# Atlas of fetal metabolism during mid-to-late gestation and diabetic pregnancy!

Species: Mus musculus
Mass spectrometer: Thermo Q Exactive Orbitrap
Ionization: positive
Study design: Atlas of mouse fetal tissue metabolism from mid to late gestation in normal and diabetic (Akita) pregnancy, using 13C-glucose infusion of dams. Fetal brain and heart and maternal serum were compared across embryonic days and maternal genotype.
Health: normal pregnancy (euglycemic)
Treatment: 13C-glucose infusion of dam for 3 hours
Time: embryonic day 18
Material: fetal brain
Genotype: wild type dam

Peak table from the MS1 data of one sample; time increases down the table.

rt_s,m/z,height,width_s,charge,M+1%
506,263.0870,2.1e4,13,-,-
506,791.1529,1.8e4,13,-,-
509,190.1072,1.8e5,311,1,12
509,205.0817,1.4e5,19,-,-
509,172.0718,6.3e4,22,-,-
509,384.0558,5.8e4,16,-,-
509,146.9802,3.8e4,295,-,-
509,383.2168,3.7e4,178,-,-
509,279.1282,3.3e4,19,-,-
509,359.0957,2.9e4,16,-,-
509,280.1024,2.2e4,19,-,-
509,262.0020,1.5e4,13,-,-
512,234.0246,1.4e5,19,-,-
512,611.0992,1.1e5,19,1,41
512,819.1229,9.7e4,16,-,-
512,213.0399,6.3e4,16,-,-
512,630.0700,6.0e4,19,-,-
512,342.0689,5.6e4,19,-,-
512,260.0527,5.5e4,16,-,-
512,519.1260,5.4e4,19,-,-
512,216.0140,4.4e4,16,-,-
512,445.0600,3.7e4,13,-,-
512,506.0132,3.5e4,13,-,-
512,614.1077,3.3e4,13,-,-
512,279.6856,3.2e4,16,-,-
512,228.1956,2.7e4,462,-,-
512,315.1059,2.4e4,16,-,-
512,288.1184,2.4e4,19,-,-
512,319.1242,2.1e4,19,-,-
512,147.0955,1.4e4,16,-,-
512,231.1157,1.3e4,28,-,-
512,173.0807,1.3e4,22,-,-
515,212.1275,1.5e5,25,-,-
515,615.1532,1.4e5,19,1,27
515,212.0842,1.3e5,142,-,-
515,450.0179,1.3e5,16,-,-
515,175.0824,1.2e5,19,-,-
515,212.1044,8.4e4,63,-,-
515,290.0197,8.4e4,16,-,-
515,855.0646,8.4e4,13,-,-
515,491.0316,7.8e4,19,1,30
515,400.2434,6.8e4,335,1,22
515,348.0694,6.1e4,50,-,-
515,639.1235,5.3e4,16,-,-
515,212.0754,5.3e4,22,-,-
515,180.0865,5.3e4,22,-,-
515,422.0352,3.4e4,16,-,-
515,138.0549,3.3e4,16,-,-
515,442.1846,3.1e4,19,-,-
515,227.2226,2.1e4,25,-,-
515,188.0318,1.9e4,13,-,-
515,365.2063,1.4e4,22,-,-
518,109.0763,1.8e5,25,1,15
518,146.0269,1.5e5,22,-,-
518,255.0640,8.3e4,16,-,-
518,214.0143,4.2e4,34,-,-
518,257.0416,3.2e4,16,-,-
518,171.0049,2.9e4,16,-,-
518,239.0311,2.1e4,13,-,-
518,272.0873,1.5e4,25,-,-
522,749.1066,1.0e5,12,-,-
522,890.1248,5.2e4,13,-,-
522,277.1387,3.2e4,16,-,-
522,422.2239,2.8e4,22,-,-
522,212.1156,2.3e4,35,-,-
522,136.0967,2.1e4,25,-,-
522,185.9900,1.8e4,16,-,-
522,290.2683,1.4e4,290,-,-
525,710.0735,1.4e5,16,-,-
525,241.0485,1.3e5,22,-,-
525,494.0803,1.0e5,13,-,-
525,851.0927,6.9e4,13,-,-
525,635.0994,5.2e4,13,1,42
525,212.1358,3.5e4,112,-,-
525,142.0017,2.9e4,22,-,-
525,142.0383,2.9e4,25,-,-
525,382.1338,2.4e4,34,-,-
525,382.0673,2.1e4,19,-,-
525,284.0792,2.0e4,22,-,-
525,364.9936,1.4e4,13,-,-
528,212.1745,1.5e5,38,-,-
528,212.0097,1.3e5,35,-,-
528,446.0457,1.2e5,16,-,-
528,143.0235,7.4e4,25,-,-
528,587.0662,6.4e4,16,-,-
528,179.9821,2.9e4,41,-,-
528,245.0894,2.4e4,13,-,-
528,220.9992,2.4e4,13,-,-
528,431.0905,2.4e4,19,-,-
528,205.0222,2.3e4,13,-,-
528,246.0487,2.2e4,16,-,-
528,261.1550,2.1e4,13,-,-
528,262.0261,2.1e4,16,-,-
528,166.1072,2.1e4,812,-,-
528,312.1311,1.9e4,19,-,-
528,156.1018,1.6e4,50,-,-
528,191.1389,1.6e4,22,-,-
528,120.9662,1.2e4,19,-,-
528,100.1124,1.2e4,22,-,-
531,847.1208,1.4e5,13,-,-
531,466.0199,1.1e5,19,-,-
531,635.5925,6.2e4,13,-,-
531,204.1342,5.1e4,16,-,-
531,494.1324,5.1e4,22,-,-
531,146.1650,4.7e4,19,-,-
531,576.0731,4.6e4,13,-,-
531,607.0385,4.5e4,16,-,-
531,142.0337,4.1e4,22,-,-
531,349.0537,3.9e4,19,-,-
531,156.0247,3.9e4,34,-,-
531,730.0450,3.3e4,13,-,-
531,277.0958,3.2e4,25,-,-
531,449.1095,3.2e4,31,-,-
531,327.0078,3.0e4,69,-,-
531,142.0172,2.5e4,22,-,-
531,142.0510,2.5e4,19,-,-
531,156.0700,2.1e4,47,-,-
531,289.1616,1.3e4,16,-,-
534,250.0505,1.5e5,19,-,-
534,343.0115,1.2e5,25,-,-
534,233.1492,1.2e5,19,-,-
534,142.0724,1.1e5,28,-,-
534,232.1401,7.0e4,19,-,-
534,142.0458,6.7e4,16,-,-
534,319.1606,6.0e4,16,-,-
534,290.1452,5.2e4,16,-,-
534,156.0263,3.0e4,34,-,-
534,245.0564,2.6e4,13,-,-
534,304.1609,2.6e4,28,-,-
534,156.0833,2.5e4,22,-,-
534,446.0324,2.3e4,16,-,-
534,262.1504,2.1e4,22,-,-
534,89.1078,1.8e4,13,-,-
534,234.1446,1.7e4,19,-,-
534,278.0981,1.5e4,16,-,-
534,147.1126,1.3e4,19,-,-
534,335.1030,1.1e4,22,-,-
537,262.1029,1.5e5,38,1,17
537,663.0595,9.7e4,16,-,-
537,219.1337,8.9e4,16,-,-
537,522.2023,7.7e4,28,1,25
537,247.1398,7.3e4,13,-,-
537,519.1781,7.2e4,50,1,24
537,209.0589,6.7e4,19,-,-
537,364.0930,5.5e4,19,-,-
537,465.0777,4.9e4,12,-,-
537,217.0817,4.5e4,22,-,-
537,134.0270,3.9e4,19,-,-
537,409.1213,3.8e4,13,-,-
537,305.1086,3.7e4,19,-,-
537,205.0347,3.5e4,44,-,-
537,226.0846,2.0e4,12,-,-
537,213.0157,1.6e4,119,-,-
537,295.1494,1.5e4,16,-,-
537,559.1571,1.5e4,19,-,-
540,220.0034,1.8e5,34,-,-
540,221.0766,1.4e5,19,-,-
540,248.0873,1.1e5,16,-,-
540,335.0729,9.9e4,19,-,-
540,142.0082,7.7e4,19,-,-
540,142.0435,7.5e4,28,-,-
540,271.1048,6.7e4,28,-,-
540,262.1389,4.9e4,22,-,-
540,471.0941,4.7e4,16,-,-
540,545.9860,4.7e4,12,-,-
540,203.0204,4.7e4,22,-,-
540,522.0406,4.1e4,12,-,-
540,476.0922,3.8e4,12,-,-
540,261.1205,3.8e4,38,-,-
540,380.1576,3.2e4,19,-,-
540,160.0967,3.1e4,322,-,-
540,646.1940,2.9e4,22,-,-
540,293.1704,2.7e4,19,-,-
540,157.0970,1.7e4,168,-,-
540,144.1018,1.6e4,44,-,-
543,285.1205,1.6e5,22,-,-
543,194.1174,1.0e5,313,-,-
543,122.0813,8.6e4,473,-,-
543,233.1128,7.5e4,19,-,-
543,422.9779,7.0e4,19,-,-
543,330.0741,6.1e4,28,-,-
543,543.0744,5.7e4,15,-,-
543,212.0520,4.2e4,63,-,-
543,311.1002,3.8e4,28,-,-
543,307.9487,3.8e4,22,-,-
543,308.0721,3.7e4,38,-,-
543,281.0294,3.4e4,22,-,-
543,179.0484,3.1e4,31,-,-
543,132.1019,3.1e4,154,-,-
543,391.1011,2.9e4,12,-,-
543,260.0439,2.6e4,15,-,-
543,706.5115,2.5e4,18,-,-
543,221.0631,2.2e4,15,-,-
543,156.1296,1.8e4,22,-,-
543,150.0583,1.6e4,22,-,-
543,182.0812,1.5e4,22,-,-
543,173.0918,1.2e4,76,-,-
547,402.0554,1.7e5,22,1,21
547,205.0817,1.4e5,15,-,-
547,588.0858,1.3e5,15,-,-
547,279.0471,1.2e5,12,-,-
547,617.9480,9.6e4,41,-,-
547,202.9765,9.6e4,19,-,-
547,389.1310,8.0e4,22,-,-
547,618.1982,7.8e4,34,-,-
547,299.9695,7.4e4,15,-,-
547,282.1001,7.0e4,25,-,-
547,203.0426,7.0e4,15,-,-
547,706.2260,4.6e4,28,-,-
547,308.1089,4.0e4,28,-,-
547,228.1228,4.0e4,71,-,-
547,308.2372,3.8e4,22,-,-
547,158.0810,3.6e4,175,-,-
547,617.6972,3.5e4,28,-,-
547,308.1055,3.4e4,31,-,-
547,386.1458,3.4e4,15,-,-
547,181.0705,3.3e4,12,-,-
547,112.0508,2.6e4,28,-,-
547,285.0927,2.6e4,25,-,-
547,276.0740,2.5e4,22,-,-
547,243.9780,2.2e4,12,-,-
547,109.0287,2.2e4,18,-,-
547,246.1332,2.0e4,156,-,-
547,166.0862,2.0e4,57,-,-
547,247.0476,1.9e4,56,-,-
547,308.0305,1.9e4,41,-,-
547,481.0792,1.9e4,15,-,-
547,84.0442,1.8e4,25,-,-
547,207.0053,1.8e4,15,-,-
547,136.0515,1.7e4,18,-,-
547,210.0609,1.7e4,25,-,-
547,289.1137,1.5e4,44,-,-
547,403.0034,1.5e4,15,-,-
547,243.1369,1.4e4,41,-,-
547,233.0587,1.4e4,15,-,-
547,104.0596,1.1e4,45,-,-
550,76.0399,1.9e5,31,-,-
550,212.0866,1.2e5,146,-,-
550,618.0732,1.1e5,41,-,-
550,617.8224,7.2e4,34,2,67
550,705.9395,5.2e4,25,-,-
550,706.0819,4.4e4,28,-,-
550,379.9355,3.7e4,18,-,-
550,618.4496,3.5e4,31,-,-
550,457.9251,3.2e4,15,-,-
550,161.1283,3.1e4,18,-,-
550,198.0763,3.0e4,15,-,-
550,261.9847,2.8e4,15,-,-
550,545.0438,2.6e4,12,-,-
550,512.9477,2.4e4,16,-,-
550,308.1484,2.4e4,28,-,-
550,293.0972,2.4e4,28,-,-
550,132.1212,2.4e4,16,-,-
550,333.0858,2.3e4,25,-,-
550,301.0698,2.2e4,31,-,-
550,497.0570,1.9e4,19,-,-
550,304.0592,1.9e4,15,-,-
550,244.1175,1.8e4,131,-,-
550,302.0707,1.8e4,25,-,-
550,618.5747,1.7e4,34,-,-
550,414.9704,1.6e4,22,-,-
550,287.0327,1.6e4,12,-,-
550,198.1122,1.5e4,38,-,-
550,284.0830,1.4e4,12,-,-
553,278.0631,1.7e5,28,-,-
553,243.0261,1.6e5,25,1,17
553,131.1179,1.2e5,22,-,-
553,74.0971,6.5e4,28,-,-
553,176.9614,4.8e4,25,-,-
553,562.1539,4.2e4,19,-,-
553,469.0489,3.8e4,19,-,-
553,313.1749,3.5e4,296,-,-
553,706.3687,3.3e4,38,-,-
553,256.9274,3.2e4,19,-,-
553,142.0862,2.4e4,160,-,-
553,308.0349,2.3e4,22,-,-
553,424.0378,2.0e4,25,-,-
553,284.1335,2.0e4,28,-,-
553,212.1208,2.0e4,32,-,-
553,496.9700,1.9e4,16,-,-
553,301.0160,1.8e4,19,-,-
553,218.1243,1.7e4,12,-,-
553,152.0706,1.7e4,45,-,-
553,246.0364,1.6e4,16,-,-
553,706.6545,1.6e4,31,-,-
553,336.0686,1.5e4,19,-,-
556,283.0185,1.4e5,22,1,17
556,212.0646,8.1e4,16,-,-
556,308.0751,6.4e4,22,1,28
556,274.0399,4.9e4,19,-,-
556,237.0156,4.5e4,16,-,-
556,432.0659,3.7e4,16,-,-
556,195.0877,2.9e4,166,-,-
556,133.1246,2.8e4,16,-,-
556,398.9932,2.5e4,25,-,-
556,414.8835,2.4e4,19,-,-
556,267.0565,2.3e4,19,-,-
556,198.9432,2.2e4,16,-,-
556,278.9093,2.2e4,16,-,-
556,353.1332,2.1e4,16,-,-
556,193.9881,1.9e4,28,-,-
556,171.1377,1.8e4,170,-,-
556,212.0696,1.6e4,31,-,-
556,207.1240,1.3e4,29,-,-
559,273.0365,1.3e5,19,-,-
559,313.0288,6.7e4,16,1,33
559,231.0108,6.0e4,25,-,-
559,219.0051,5.8e4,19,-,-
559,291.0470,4.0e4,19,-,-
559,309.1650,3.7e4,57,-,-
559,275.0433,3.4e4,16,-,-
559,257.1524,2.9e4,69,-,-
559,220.0085,2.7e4,22,-,-
559,276.0466,2.5e4,16,-,-
559,240.9248,2.2e4,22,-,-
559,315.0354,2.0e4,13,-,-
559,290.0631,1.9e4,16,-,-
559,332.0530,1.7e4,25,-,-
559,221.0115,1.7e4,13,-,-
559,347.1665,1.2e4,16,-,-
559,235.1688,1.1e4,32,-,-
562,303.0469,4.6e4,19,-,-
562,104.1168,4.4e4,23,-,-
562,337.1710,3.9e4,19,-,-
562,321.0574,2.3e4,16,-,-
562,329.0042,2.3e4,177,-,-
562,689.2088,1.8e4,22,-,-
562,765.2042,1.6e4,16,-,-
565,684.2543,1.0e5,29,1,28
565,198.0273,9.5e4,16,-,-
565,104.0790,9.5e4,13,-,-
565,104.1031,4.8e4,10,-,-
565,589.0431,4.8e4,16,-,-
565,104.0931,4.5e4,29,-,-
565,205.1181,3.1e4,19,-,-
565,346.1241,2.7e4,26,-,-
565,665.0378,2.1e4,16,-,-
565,294.1394,1.7e4,13,-,-
565,319.1604,9.6e3,13,-,-
569,587.0977,7.3e4,19,1,48
569,649.0209,4.2e4,26,-,-
569,104.1128,4.1e4,23,-,-
569,590.1079,4.0e4,19,-,-
569,596.1857,3.5e4,61,-,-
569,681.3543,3.4e4,42,-,-
569,502.9851,2.0e4,13,-,-
569,667.2276,1.5e4,13,-,-
569,280.1621,1.1e4,35,-,-
572,104.1102,1.6e5,13,-,-
572,104.1109,1.5e5,20,-,-
572,212.1768,1.4e5,20,-,-
572,104.1178,1.2e5,16,-,-
572,529.9860,9.0e4,26,-,-
572,226.0555,4.6e4,38,-,-
572,681.2118,4.4e4,55,-,-
572,596.0604,4.1e4,39,-,-
572,605.9783,4.0e4,20,-,-
572,681.0682,3.7e4,35,-,-
572,725.9245,3.6e4,23,-,-
572,595.9348,2.9e4,20,-,-
572,680.9250,2.6e4,58,-,-
572,104.1015,2.4e4,23,-,-
572,647.9344,1.5e4,16,-,-
572,95.0608,1.0e4,23,-,-
575,627.9473,8.6e4,23,1,29
575,136.0617,7.0e4,135,-,-
575,551.9516,4.2e4,26,-,-
575,426.9905,3.2e4,23,-,-
575,912.0036,3.1e4,16,-,-
575,148.0966,2.3e4,67,-,-
575,643.9255,1.2e4,16,-,-
575,589.0082,1.1e4,13,-,-
575,308.1524,1.1e4,16,-,-
575,366.0956,1.1e4,13,-,-
575,213.1316,8.9e3,19,-,-
578,364.0644,1.6e5,23,1,12
578,212.0616,1.4e5,54,1,8
578,319.1128,1.2e5,17,-,-
578,546.9981,8.4e4,26,1,22
578,327.5959,7.8e4,16,-,-
578,260.0526,6.8e4,23,-,-
578,427.0944,6.6e4,23,-,-
578,104.1215,5.4e4,23,-,-
578,586.9754,5.1e4,26,-,-
578,97.9917,4.7e4,421,-,-
578,596.3108,3.2e4,46,-,-
578,104.0999,3.0e4,36,-,-
578,538.0828,2.9e4,16,-,-
578,567.9687,2.6e4,23,-,-
578,484.2755,2.1e4,17,-,-
578,649.9289,1.8e4,16,-,-
578,386.2310,1.8e4,19,-,-
578,681.6417,1.2e4,26,-,-
582,104.0791,1.8e5,26,-,-
582,242.6416,1.6e5,26,2,26
582,212.0541,3.5e4,97,-,-
582,177.0505,2.8e4,13,-,-
582,750.0682,2.7e4,23,-,-
582,681.4975,2.1e4,52,-,-
582,175.0830,1.5e4,29,-,-
